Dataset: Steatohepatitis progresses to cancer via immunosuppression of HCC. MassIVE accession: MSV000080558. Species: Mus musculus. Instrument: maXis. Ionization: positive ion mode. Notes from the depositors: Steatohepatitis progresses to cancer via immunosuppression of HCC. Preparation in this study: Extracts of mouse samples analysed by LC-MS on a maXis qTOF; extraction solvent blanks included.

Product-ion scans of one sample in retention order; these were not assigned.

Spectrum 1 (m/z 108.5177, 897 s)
mz,intensity
78.001,10
86.007,14
87.005,100
90.948,6
93.021,5
95.012,8
96.010,41
97.011,5
99.011,3
99.948,17
106.015,3

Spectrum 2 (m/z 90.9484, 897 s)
mz,intensity
78.003,5
87.005,100
90.948,13

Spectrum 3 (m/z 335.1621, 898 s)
mz,intensity
147.995,16
152.996,24
216.056,17
217.032,15
223.881,22
226.893,35
247.923,15
252.906,19
271.852,14
287.125,15
306.900,18
311.914,18
316.881,22
335.166,100

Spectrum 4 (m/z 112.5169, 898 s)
mz,intensity
79.000,9
87.005,44
88.006,35
89.003,13
90.948,41
96.008,16
97.011,100
98.008,9
99.014,34
100.945,21
106.015,40
107.014,10
108.958,23
109.019,9

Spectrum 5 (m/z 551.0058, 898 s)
mz,intensity
95.012,6
115.957,8
133.967,6
177.986,8
185.944,8
247.929,15
265.946,8
340.928,6
470.987,12
525.994,9
526.992,100
527.493,34
527.993,11
537.002,7

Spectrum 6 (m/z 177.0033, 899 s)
mz,intensity
98.976,37
126.968,25
128.950,25
133.924,35
134.984,36
147.969,28
149.009,42
151.936,38
155.974,32
157.969,31
158.961,100
159.967,47
167.020,41
177.006,70

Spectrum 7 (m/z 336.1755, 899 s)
mz,intensity
82.960,64
155.978,69
161.999,48
177.012,58
189.870,51
228.924,57
248.788,49
277.080,51
282.921,61
290.884,52
310.903,52
323.184,48
334.167,55
336.175,100

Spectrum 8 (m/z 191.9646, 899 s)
mz,intensity
100.943,11
102.948,12
107.049,12
116.966,17
121.966,24
135.041,10
135.944,10
144.974,10
146.973,19
148.989,33
164.983,100
166.980,10
167.978,17
170.973,12

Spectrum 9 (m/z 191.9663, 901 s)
mz,intensity
107.074,19
116.964,31
118.940,17
121.966,40
126.977,16
134.976,26
144.959,14
148.987,25
164.984,100
166.991,21
167.960,19
167.979,24
169.956,22
186.931,15
